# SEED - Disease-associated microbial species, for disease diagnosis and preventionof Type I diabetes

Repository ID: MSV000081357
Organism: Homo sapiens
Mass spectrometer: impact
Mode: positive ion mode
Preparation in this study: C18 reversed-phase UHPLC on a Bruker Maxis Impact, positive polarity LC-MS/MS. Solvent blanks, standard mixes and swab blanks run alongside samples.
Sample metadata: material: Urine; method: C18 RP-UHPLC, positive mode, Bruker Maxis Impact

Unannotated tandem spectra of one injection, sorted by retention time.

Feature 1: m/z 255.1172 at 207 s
mz_array: [95.059, 137.106, 138.113, 139.118, 151.123, 152.130, 153.137, 165.135, 167.116, 179.151, 193.167, 207.184, 209.164, 217.071, 229.073, 234.949, 235.179, 236.180, 247.082, 252.957, 253.188, 255.119]
intensity_array: [77, 107, 309, 54, 161, 61, 158, 43, 109, 48, 54, 417, 58, 43, 41, 53, 999, 146, 43, 48, 552, 62]

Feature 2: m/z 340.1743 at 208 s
mz_array: [105.031, 137.058, 163.073, 164.069, 167.069, 181.047, 181.166, 233.068, 245.065, 247.081, 251.074, 263.076, 304.187, 321.216, 323.186, 323.229, 337.668, 338.103, 338.163, 338.198, 338.235, 340.177]
intensity_array: [999, 202, 963, 210, 341, 607, 270, 198, 375, 195, 186, 404, 198, 201, 244, 320, 348, 490, 516, 323, 489, 447]

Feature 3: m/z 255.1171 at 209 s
mz_array: [96.065, 109.075, 137.104, 138.114, 139.121, 151.121, 152.128, 153.137, 167.116, 168.122, 177.068, 181.131, 205.099, 207.182, 209.162, 227.057, 235.178, 236.181, 237.191, 245.068, 249.089, 253.188]
intensity_array: [65, 70, 75, 234, 136, 118, 159, 342, 715, 86, 118, 251, 97, 325, 109, 78, 999, 191, 98, 121, 78, 568]

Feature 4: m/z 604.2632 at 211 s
mz_array: [227.056, 233.073, 245.067, 246.070, 263.077, 264.080, 265.080, 281.087, 415.158, 416.162, 417.163, 419.152, 433.168]
intensity_array: [87, 10, 291, 26, 536, 51, 11, 33, 999, 195, 43, 14, 48]

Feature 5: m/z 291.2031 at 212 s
mz_array: [96.043, 100.037, 108.079, 117.056, 124.110, 132.079, 133.085, 134.094, 136.074, 150.089, 152.105, 153.109, 160.074, 161.077, 164.142, 170.116, 171.119, 178.084, 179.087, 210.146, 245.066, 274.177]
intensity_array: [35, 22, 30, 27, 55, 264, 48, 125, 31, 36, 287, 24, 338, 34, 34, 999, 83, 769, 74, 30, 21, 24]

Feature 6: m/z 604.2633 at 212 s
mz_array: [227.056, 245.067, 246.070, 263.077, 264.081, 265.080, 281.087, 415.159, 416.162, 417.163, 419.152, 433.169]
intensity_array: [90, 330, 29, 653, 67, 14, 42, 999, 198, 43, 14, 49]

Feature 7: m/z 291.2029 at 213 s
mz_array: [96.042, 100.037, 108.079, 117.055, 124.110, 132.079, 133.084, 134.094, 136.074, 150.089, 152.105, 153.109, 160.074, 161.077, 164.141, 170.115, 171.119, 178.084, 179.087, 210.145, 245.067, 274.178]
intensity_array: [40, 17, 23, 29, 66, 283, 65, 131, 34, 38, 260, 24, 335, 25, 35, 999, 79, 723, 60, 22, 20, 20]

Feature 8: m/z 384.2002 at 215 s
mz_array: [89.059, 133.083, 177.109, 189.041, 207.051, 231.087, 233.067, 243.113, 249.095, 251.079, 257.121, 258.134, 259.139, 277.092, 301.093, 359.678, 365.187, 365.237, 381.193, 381.692, 382.193, 384.201]
intensity_array: [122, 100, 79, 56, 78, 108, 81, 53, 77, 88, 74, 834, 123, 86, 51, 71, 72, 91, 106, 239, 143, 999]

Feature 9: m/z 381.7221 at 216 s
mz_array: [89.058, 133.084, 177.109, 181.048, 205.090, 207.052, 218.096, 225.107, 251.075, 257.124, 258.134, 259.135, 277.095, 319.108, 359.179, 363.214, 365.187, 365.240, 379.168, 379.206, 380.176, 380.212]
intensity_array: [69, 125, 95, 86, 55, 74, 88, 54, 112, 86, 999, 165, 106, 55, 120, 55, 77, 72, 159, 204, 70, 99]

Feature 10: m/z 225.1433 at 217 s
mz_array: [79.053, 93.069, 95.058, 95.085, 105.041, 105.069, 109.073, 121.098, 139.118, 150.113, 151.120, 152.129, 153.134, 163.115, 165.137, 174.981, 176.979, 184.967, 207.152, 207.183, 208.187, 225.143]
intensity_array: [93, 57, 99, 77, 77, 60, 90, 81, 59, 88, 241, 609, 67, 63, 190, 169, 55, 137, 81, 999, 143, 258]

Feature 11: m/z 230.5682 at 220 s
mz_array: [56.965, 77.037, 95.047, 100.989, 105.032, 106.035, 116.999, 119.000, 137.010, 145.015, 149.057, 150.061, 160.989, 161.992, 163.025, 178.999, 180.002, 181.035, 197.009, 198.012, 215.019, 216.023]
intensity_array: [25, 107, 113, 30, 893, 91, 51, 40, 25, 39, 365, 45, 230, 19, 82, 492, 43, 38, 784, 65, 999, 94]

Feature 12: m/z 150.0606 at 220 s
mz_array: [77.037, 78.041, 95.047, 96.050, 105.033, 106.036, 150.061]
intensity_array: [227, 16, 272, 23, 999, 96, 21]

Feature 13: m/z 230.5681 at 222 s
mz_array: [77.037, 95.047, 100.988, 105.032, 106.035, 116.999, 118.999, 137.009, 145.014, 149.057, 150.060, 160.989, 161.992, 163.025, 178.999, 180.003, 181.035, 197.009, 198.013, 215.019, 216.022, 219.012]
intensity_array: [105, 133, 32, 999, 93, 46, 41, 21, 38, 397, 50, 224, 20, 81, 448, 43, 40, 705, 66, 968, 87, 26]

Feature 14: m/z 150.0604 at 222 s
mz_array: [77.037, 78.041, 95.047, 96.050, 105.033, 106.036, 150.060]
intensity_array: [238, 15, 261, 23, 999, 94, 20]

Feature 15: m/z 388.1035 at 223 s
mz_array: [105.032, 137.058, 149.057, 153.053, 160.988, 163.025, 178.999, 181.046, 182.049, 185.080, 197.010, 215.020, 216.022, 230.067, 233.029, 249.041, 267.050, 282.079, 285.060, 286.062, 287.010, 371.072]
intensity_array: [818, 73, 367, 224, 157, 105, 370, 999, 108, 83, 601, 725, 61, 86, 74, 112, 467, 440, 641, 92, 61, 91]

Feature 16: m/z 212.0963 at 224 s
mz_array: [77.037, 95.047, 105.032, 106.035, 149.057, 150.060]
intensity_array: [77, 102, 999, 122, 459, 62]

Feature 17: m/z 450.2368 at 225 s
mz_array: [89.058, 133.084, 144.074, 151.037, 177.109, 180.100, 181.046, 218.095, 231.086, 233.072, 240.110, 251.077, 277.090, 285.063, 301.092, 319.105, 425.216, 425.720, 447.229, 447.730, 448.230, 450.238]
intensity_array: [84, 119, 41, 39, 67, 23, 36, 27, 22, 42, 32, 43, 38, 27, 54, 22, 38, 25, 342, 153, 72, 999]

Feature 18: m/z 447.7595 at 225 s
mz_array: [89.058, 133.083, 144.075, 149.058, 151.037, 177.108, 181.048, 196.080, 207.051, 221.133, 233.074, 234.080, 235.083, 247.083, 251.076, 277.092, 289.098, 301.092, 303.109, 425.218, 445.230, 446.213]
intensity_array: [450, 726, 281, 156, 189, 294, 231, 159, 124, 148, 999, 404, 323, 203, 189, 194, 203, 284, 186, 129, 199, 149]

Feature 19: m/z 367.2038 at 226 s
mz_array: [105.033, 151.038, 181.047, 197.008, 215.019, 229.069, 247.081, 251.123, 291.151, 293.132, 301.061, 301.092, 309.163, 319.077, 337.082, 347.072, 349.193, 350.200, 365.133, 365.188, 365.236, 367.204]
intensity_array: [26, 44, 24, 24, 19, 23, 42, 84, 21, 19, 21, 42, 24, 46, 21, 22, 217, 48, 95, 252, 29, 999]

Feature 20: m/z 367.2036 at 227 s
mz_array: [105.032, 149.057, 151.036, 167.067, 243.093, 247.084, 251.122, 252.126, 291.152, 293.131, 301.064, 301.091, 309.161, 319.076, 347.181, 348.212, 349.194, 350.197, 365.133, 365.189, 365.234, 367.203]
intensity_array: [20, 20, 25, 22, 18, 42, 232, 30, 31, 53, 28, 39, 36, 48, 18, 18, 246, 57, 102, 324, 52, 999]

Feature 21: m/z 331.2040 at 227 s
mz_array: [105.032, 119.083, 125.093, 137.094, 149.058, 150.061, 151.036, 163.074, 166.047, 181.048, 215.018, 229.071, 231.089, 247.083, 251.123, 257.102, 283.084, 301.090, 302.096, 319.103, 329.187, 331.205]
intensity_array: [133, 18, 16, 30, 291, 55, 20, 19, 23, 22, 21, 36, 18, 61, 16, 32, 33, 92, 26, 18, 41, 999]

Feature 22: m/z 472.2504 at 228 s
mz_array: [89.058, 133.084, 177.108, 233.075, 247.084, 257.068, 259.080, 261.101, 265.139, 267.119, 275.077, 277.091, 301.092, 315.107, 333.116, 345.173, 347.164, 447.091, 469.242, 469.744, 470.238, 472.250]
intensity_array: [71, 80, 56, 82, 31, 36, 35, 41, 64, 34, 43, 63, 49, 49, 45, 60, 44, 117, 226, 154, 69, 999]

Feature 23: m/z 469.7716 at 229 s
mz_array: [89.058, 133.084, 144.073, 177.109, 233.072, 251.081, 261.100, 269.099, 275.076, 285.059, 301.090, 344.168, 345.172, 347.164, 429.076, 447.089, 448.088, 449.208, 451.263, 467.252, 467.322, 468.257]
intensity_array: [277, 309, 114, 127, 148, 127, 145, 101, 228, 110, 107, 666, 233, 106, 130, 446, 133, 105, 111, 999, 227, 288]

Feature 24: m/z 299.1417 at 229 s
mz_array: [105.033, 174.985, 179.082, 191.058, 195.077, 197.008, 209.066, 215.019, 229.073, 233.077, 239.058, 247.081, 249.059, 250.937, 257.063, 275.076, 275.137, 283.176, 293.150, 294.153, 297.217, 299.141]
intensity_array: [134, 180, 128, 192, 281, 144, 290, 111, 310, 186, 180, 342, 117, 158, 282, 317, 148, 152, 999, 219, 127, 188]

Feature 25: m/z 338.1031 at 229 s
mz_array: [99.045, 151.034, 160.991, 178.999, 197.011, 209.066, 215.019, 221.075, 251.125, 258.126, 267.050, 275.075, 285.060, 289.094, 293.152, 318.203, 319.196, 319.238, 321.214, 335.182, 336.181, 338.103]
intensity_array: [187, 193, 223, 405, 510, 184, 999, 722, 212, 228, 212, 243, 222, 212, 312, 324, 244, 180, 390, 283, 867, 485]

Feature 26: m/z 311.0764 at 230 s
mz_array: [92.048, 93.053, 108.042, 109.045, 110.058, 120.053, 125.056, 127.048, 141.051, 154.059, 155.066, 156.009, 156.075, 157.013, 157.077, 173.055, 191.057, 209.066, 218.020, 230.076, 245.100, 311.076]
intensity_array: [224, 24, 393, 25, 32, 19, 27, 42, 34, 118, 87, 448, 999, 27, 57, 94, 17, 32, 76, 44, 136, 177]

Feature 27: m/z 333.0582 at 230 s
mz_array: [105.032, 125.057, 149.057, 150.061, 173.048, 177.047, 181.043, 191.057, 197.009, 209.067, 210.070, 215.020, 229.129, 233.077, 243.110, 251.081, 257.124, 267.151, 285.120, 331.148, 331.203, 333.058]
intensity_array: [389, 52, 999, 96, 70, 49, 59, 116, 136, 305, 48, 134, 105, 95, 55, 78, 279, 57, 97, 87, 109, 452]

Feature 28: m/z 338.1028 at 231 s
mz_array: [105.032, 160.988, 179.001, 193.088, 197.009, 209.066, 210.134, 215.020, 221.076, 237.156, 257.129, 258.126, 285.062, 293.151, 293.216, 318.197, 319.193, 321.213, 322.216, 335.179, 336.181, 338.103]
intensity_array: [147, 113, 210, 109, 328, 118, 109, 611, 253, 158, 129, 155, 138, 292, 114, 144, 188, 999, 244, 194, 642, 288]

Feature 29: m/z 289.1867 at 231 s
mz_array: [105.031, 132.078, 149.095, 155.036, 159.090, 160.097, 161.102, 173.046, 173.105, 175.084, 191.056, 197.009, 209.067, 210.074, 213.060, 215.019, 233.090, 267.049, 271.177, 273.191, 287.171, 289.187]
intensity_array: [147, 69, 79, 72, 110, 388, 90, 215, 166, 98, 524, 98, 999, 68, 119, 195, 108, 87, 225, 299, 119, 515]

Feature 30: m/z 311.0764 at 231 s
mz_array: [92.048, 93.053, 108.042, 109.045, 110.058, 120.053, 125.056, 127.048, 141.051, 154.059, 155.066, 156.009, 156.075, 157.012, 157.077, 158.006, 173.055, 209.067, 218.020, 230.077, 245.100, 311.077]
intensity_array: [226, 21, 382, 19, 33, 17, 31, 41, 37, 117, 85, 425, 999, 26, 62, 18, 92, 28, 86, 47, 120, 185]

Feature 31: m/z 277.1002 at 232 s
mz_array: [98.974, 105.033, 134.095, 137.094, 158.926, 160.111, 173.047, 176.935, 191.055, 194.945, 197.008, 209.065, 211.071, 215.021, 216.938, 232.168, 234.949, 237.089, 252.958, 255.046, 261.195, 277.101]
intensity_array: [127, 79, 86, 90, 141, 71, 73, 119, 219, 92, 64, 360, 120, 68, 77, 84, 449, 72, 147, 69, 63, 999]

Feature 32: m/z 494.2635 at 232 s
mz_array: [89.058, 133.083, 161.056, 180.100, 181.046, 197.009, 209.065, 215.020, 233.074, 267.154, 283.042, 283.145, 285.060, 311.072, 311.111, 385.039, 474.350, 491.254, 491.761, 492.198, 492.285, 494.264]
intensity_array: [80, 127, 46, 68, 71, 53, 41, 38, 90, 63, 55, 38, 41, 57, 38, 48, 90, 198, 87, 40, 99, 999]

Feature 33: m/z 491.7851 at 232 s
mz_array: [89.059, 133.084, 172.133, 177.106, 180.099, 181.047, 191.066, 197.009, 215.022, 233.076, 263.122, 267.154, 279.112, 279.155, 281.163, 303.139, 311.079, 355.076, 397.006, 474.348, 489.260, 490.268]
intensity_array: [413, 643, 203, 205, 245, 241, 212, 217, 210, 372, 192, 203, 192, 228, 347, 448, 359, 196, 334, 742, 999, 399]

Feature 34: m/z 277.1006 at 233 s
mz_array: [98.973, 105.034, 120.079, 137.094, 158.927, 160.109, 162.090, 173.047, 176.936, 177.111, 191.057, 197.010, 209.067, 211.072, 215.019, 216.940, 234.948, 235.948, 252.961, 260.197, 275.167, 277.101]
intensity_array: [92, 65, 89, 62, 112, 97, 73, 69, 65, 61, 153, 78, 238, 84, 108, 91, 432, 61, 187, 63, 62, 999]

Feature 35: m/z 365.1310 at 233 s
mz_array: [167.067, 179.000, 197.010, 215.020, 233.076, 233.111, 247.083, 251.121, 265.021, 267.051, 285.062, 291.153, 293.133, 321.010, 347.181, 349.194, 349.245, 350.193, 363.134, 363.174, 363.209, 365.132]
intensity_array: [122, 185, 469, 490, 129, 134, 108, 999, 118, 137, 129, 127, 182, 144, 112, 718, 168, 107, 170, 630, 244, 893]

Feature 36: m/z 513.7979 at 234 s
mz_array: [89.058, 109.098, 124.077, 127.039, 133.084, 144.077, 166.088, 175.146, 177.109, 193.157, 211.167, 221.135, 233.074, 277.097, 303.117, 305.133, 318.165, 319.171, 386.238, 511.234, 511.282, 512.248]
intensity_array: [707, 255, 179, 202, 999, 366, 194, 145, 588, 308, 314, 269, 313, 225, 183, 223, 828, 152, 173, 230, 302, 204]

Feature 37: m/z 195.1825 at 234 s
mz_array: [67.054, 79.053, 95.058, 96.066, 105.035, 105.070, 109.074, 119.084, 123.092, 125.105, 135.040, 138.113, 139.121, 151.120, 152.129, 153.137, 165.137, 173.045, 174.982, 179.148, 191.054, 195.183]
intensity_array: [20, 24, 209, 64, 35, 39, 105, 23, 26, 27, 67, 243, 40, 75, 568, 79, 61, 24, 47, 26, 29, 999]

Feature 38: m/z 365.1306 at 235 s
mz_array: [105.033, 163.026, 178.999, 181.040, 197.011, 207.059, 209.067, 215.020, 233.071, 251.075, 251.125, 277.093, 309.162, 331.234, 347.184, 347.233, 349.193, 349.244, 350.192, 363.172, 363.214, 365.131]
intensity_array: [117, 95, 109, 99, 161, 118, 104, 387, 112, 142, 364, 119, 113, 98, 111, 123, 661, 346, 108, 506, 267, 999]

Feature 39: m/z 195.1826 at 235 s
mz_array: [79.052, 95.059, 96.065, 105.040, 107.047, 109.075, 119.048, 121.072, 125.105, 134.096, 135.043, 138.113, 139.117, 151.121, 152.129, 153.015, 153.132, 156.972, 165.137, 174.983, 191.058, 195.183]
intensity_array: [35, 172, 51, 78, 68, 43, 31, 40, 48, 31, 61, 331, 85, 53, 421, 32, 104, 32, 56, 53, 40, 999]

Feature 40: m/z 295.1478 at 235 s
mz_array: [105.031, 105.068, 153.134, 160.989, 178.998, 197.010, 198.012, 201.040, 206.111, 209.068, 215.020, 248.198, 255.044, 258.183, 258.960, 276.193, 277.194, 277.223, 285.058, 293.161, 293.217, 295.147]
intensity_array: [58, 55, 111, 150, 231, 498, 61, 54, 54, 57, 659, 84, 54, 58, 63, 528, 166, 282, 65, 90, 116, 999]

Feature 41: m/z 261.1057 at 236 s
mz_array: [84.959, 105.033, 137.105, 148.073, 179.000, 185.045, 191.053, 197.010, 197.044, 203.057, 209.067, 211.062, 215.052, 217.073, 217.130, 221.067, 236.945, 241.071, 245.092, 246.132, 247.135, 259.084]
intensity_array: [89, 115, 240, 96, 97, 182, 114, 88, 127, 214, 166, 104, 97, 93, 89, 104, 91, 273, 230, 999, 188, 328]

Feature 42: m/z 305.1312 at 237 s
mz_array: [105.032, 147.107, 178.999, 186.051, 197.009, 203.054, 205.132, 215.021, 217.073, 217.097, 218.078, 241.073, 246.148, 259.083, 262.177, 277.093, 287.172, 288.191, 290.204, 303.114, 303.202, 305.131]
intensity_array: [79, 44, 96, 63, 143, 58, 43, 194, 54, 45, 54, 63, 47, 193, 69, 155, 113, 67, 51, 52, 81, 999]

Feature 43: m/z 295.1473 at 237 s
mz_array: [105.032, 153.136, 160.988, 179.000, 179.127, 197.010, 215.019, 233.072, 241.071, 248.197, 258.957, 259.083, 275.209, 276.191, 277.093, 277.224, 278.226, 279.203, 293.133, 293.168, 293.220, 295.148]
intensity_array: [96, 130, 81, 157, 114, 339, 375, 66, 113, 105, 62, 188, 87, 558, 201, 373, 66, 60, 61, 108, 110, 999]

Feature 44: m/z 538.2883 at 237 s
mz_array: [89.057, 133.084, 144.074, 149.059, 177.110, 180.101, 181.049, 221.137, 233.073, 259.080, 277.092, 281.166, 301.091, 309.167, 311.175, 323.143, 337.099, 499.144, 535.281, 535.784, 536.283, 538.289]
intensity_array: [125, 101, 47, 44, 51, 32, 32, 36, 50, 46, 122, 38, 62, 32, 42, 38, 153, 44, 184, 77, 87, 999]

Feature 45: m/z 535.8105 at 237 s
mz_array: [89.057, 124.078, 133.083, 166.087, 177.108, 180.099, 233.077, 259.082, 267.154, 277.093, 281.169, 307.188, 323.144, 323.177, 325.154, 335.171, 337.099, 347.162, 465.244, 517.276, 533.295, 534.306]
intensity_array: [671, 236, 846, 245, 324, 238, 425, 444, 210, 706, 286, 221, 328, 295, 230, 212, 999, 330, 343, 261, 611, 563]

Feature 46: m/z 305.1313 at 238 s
mz_array: [105.032, 107.084, 134.096, 169.048, 178.084, 184.130, 186.053, 197.010, 203.056, 215.019, 217.094, 241.073, 243.084, 259.083, 261.099, 277.091, 287.168, 288.188, 290.206, 303.169, 303.204, 305.132]
intensity_array: [90, 97, 73, 110, 192, 111, 74, 157, 100, 209, 82, 139, 73, 290, 98, 280, 89, 77, 82, 92, 181, 999]

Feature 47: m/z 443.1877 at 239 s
mz_array: [203.054, 223.062, 225.105, 233.075, 233.113, 234.081, 237.107, 241.071, 242.075, 243.085, 259.081, 260.085, 261.097, 277.092, 278.095, 295.102, 440.219, 440.265, 441.202, 441.238, 441.290, 443.189]
intensity_array: [34, 55, 21, 389, 25, 55, 79, 292, 32, 29, 742, 82, 53, 999, 150, 84, 26, 41, 70, 92, 99, 123]

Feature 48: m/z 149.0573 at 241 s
mz_array: [77.037, 93.070, 95.048, 105.034, 106.036, 149.057]
intensity_array: [155, 38, 370, 999, 54, 254]

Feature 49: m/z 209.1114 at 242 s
mz_array: [77.038, 79.054, 91.051, 95.047, 99.041, 105.032, 105.068, 133.098, 137.024, 138.121, 138.962, 141.021, 149.057, 149.096, 150.092, 150.126, 151.118, 156.972, 165.141, 174.983, 175.980, 184.965]
intensity_array: [60, 22, 26, 96, 30, 999, 36, 27, 21, 22, 37, 21, 422, 22, 39, 19, 22, 53, 23, 187, 27, 44]

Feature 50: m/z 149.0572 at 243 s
mz_array: [77.037, 95.046, 98.985, 105.002, 105.034, 106.047, 149.057]
intensity_array: [191, 335, 33, 33, 999, 49, 158]

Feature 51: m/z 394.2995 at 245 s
mz_array: [95.084, 105.032, 114.089, 128.105, 153.090, 233.078, 249.191, 263.208, 264.212, 267.201, 281.218, 282.174, 282.220, 306.201, 374.193, 374.238, 376.292, 377.231, 377.276, 391.201, 392.206, 394.300]
intensity_array: [11, 10, 81, 39, 11, 13, 20, 91, 20, 44, 271, 11, 47, 19, 19, 11, 42, 11, 10, 36, 100, 999]

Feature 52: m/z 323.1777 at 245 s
mz_array: [105.032, 109.065, 135.081, 165.138, 197.010, 249.142, 279.211, 289.219, 291.153, 303.202, 304.189, 304.221, 305.164, 305.217, 306.171, 306.206, 307.202, 307.236, 321.122, 321.162, 321.214, 323.178]
intensity_array: [29, 33, 27, 36, 34, 105, 24, 39, 27, 28, 34, 29, 75, 46, 29, 71, 44, 85, 34, 160, 36, 999]

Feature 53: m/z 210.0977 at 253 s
mz_array: [77.036, 84.957, 95.047, 95.084, 105.032, 106.036, 115.003, 133.015, 141.018, 149.057, 151.027, 156.974, 158.987, 167.071, 171.029, 174.982, 175.058, 184.965, 185.082, 191.056, 201.075, 203.093]
intensity_array: [61, 45, 100, 41, 999, 102, 90, 86, 45, 342, 71, 62, 44, 39, 42, 116, 42, 45, 47, 39, 90, 179]

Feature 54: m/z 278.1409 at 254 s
mz_array: [85.029, 95.083, 105.032, 109.098, 115.003, 123.041, 137.092, 138.090, 155.104, 176.143, 185.082, 201.076, 203.093, 211.061, 219.086, 221.103, 229.073, 234.946, 235.216, 247.081, 263.208, 265.092]
intensity_array: [121, 123, 114, 242, 107, 200, 111, 169, 287, 102, 213, 118, 399, 169, 105, 664, 486, 449, 118, 999, 588, 366]

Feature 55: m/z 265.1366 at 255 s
mz_array: [91.055, 95.084, 105.033, 147.110, 152.129, 178.997, 189.039, 197.010, 207.181, 211.063, 215.019, 221.197, 224.122, 229.069, 231.069, 245.064, 247.077, 249.143, 249.191, 249.229, 251.206, 265.136]
intensity_array: [314, 296, 490, 290, 337, 298, 265, 469, 701, 256, 327, 368, 289, 242, 277, 263, 294, 999, 559, 451, 258, 803]

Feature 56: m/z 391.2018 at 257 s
mz_array: [99.043, 109.097, 167.069, 183.098, 197.008, 233.078, 235.087, 237.152, 249.105, 251.120, 275.168, 277.095, 331.145, 371.233, 373.196, 373.242, 374.193, 375.210, 375.258, 389.185, 389.242, 391.203]
intensity_array: [24, 30, 25, 31, 25, 45, 42, 28, 29, 120, 28, 25, 30, 37, 99, 60, 26, 68, 42, 279, 197, 999]

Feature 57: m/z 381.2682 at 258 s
mz_array: [101.057, 105.069, 193.131, 211.142, 245.065, 251.206, 263.123, 263.207, 264.210, 265.138, 281.217, 282.221, 319.148, 321.163, 361.247, 363.166, 363.258, 364.263, 379.167, 379.202, 379.246, 381.268]
intensity_array: [9, 12, 22, 35, 11, 9, 11, 150, 29, 9, 125, 30, 9, 8, 8, 9, 141, 38, 27, 73, 56, 999]

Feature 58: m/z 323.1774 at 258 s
mz_array: [81.068, 105.032, 114.090, 119.083, 135.078, 136.074, 142.060, 156.011, 209.198, 210.202, 215.025, 249.145, 259.121, 304.187, 304.223, 305.167, 305.220, 306.200, 307.235, 321.127, 321.163, 323.178]
intensity_array: [105, 62, 73, 51, 51, 66, 60, 65, 283, 73, 51, 52, 56, 61, 78, 98, 61, 113, 74, 273, 398, 999]

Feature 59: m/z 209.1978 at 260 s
mz_array: [77.037, 84.958, 93.067, 95.058, 96.065, 105.032, 106.033, 109.073, 138.113, 139.120, 140.122, 149.057, 152.087, 152.128, 153.132, 156.971, 165.136, 166.123, 166.142, 174.981, 184.968, 209.198]
intensity_array: [16, 8, 7, 89, 24, 158, 8, 68, 12, 72, 7, 86, 7, 519, 52, 18, 91, 15, 33, 27, 14, 999]

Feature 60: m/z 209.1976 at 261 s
mz_array: [77.037, 84.958, 91.052, 95.058, 96.065, 105.032, 109.074, 110.081, 123.091, 138.111, 138.961, 139.121, 140.125, 149.057, 151.120, 152.128, 153.132, 156.972, 165.135, 166.143, 174.982, 209.198]
intensity_array: [11, 10, 8, 100, 27, 150, 59, 12, 13, 7, 6, 71, 11, 79, 8, 522, 54, 7, 87, 28, 30, 999]

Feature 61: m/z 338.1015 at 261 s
mz_array: [105.032, 154.119, 165.136, 167.067, 197.009, 215.020, 217.070, 225.078, 255.086, 273.096, 274.101, 290.210, 291.105, 292.114, 294.916, 319.233, 321.250, 335.178, 336.180, 336.248, 336.292, 338.102]
intensity_array: [120, 61, 111, 218, 100, 94, 130, 63, 159, 310, 75, 61, 361, 89, 75, 66, 115, 260, 999, 95, 91, 218]

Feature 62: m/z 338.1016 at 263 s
mz_array: [105.031, 167.067, 197.007, 203.057, 215.021, 217.072, 243.086, 245.067, 255.085, 267.085, 273.094, 291.108, 291.200, 292.109, 319.228, 321.213, 321.249, 335.175, 336.181, 336.248, 336.289, 338.099]
intensity_array: [143, 270, 177, 156, 306, 331, 147, 151, 348, 152, 899, 878, 181, 222, 158, 147, 318, 467, 999, 196, 185, 544]

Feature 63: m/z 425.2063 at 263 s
mz_array: [123.040, 125.095, 167.066, 209.077, 213.141, 227.121, 231.051, 245.064, 249.060, 263.076, 265.099, 273.094, 291.109, 351.207, 407.282, 422.248, 422.329, 423.192, 423.227, 423.272, 423.325, 425.207]
intensity_array: [55, 43, 29, 74, 36, 50, 42, 38, 40, 38, 27, 47, 39, 49, 36, 43, 92, 175, 157, 107, 41, 999]
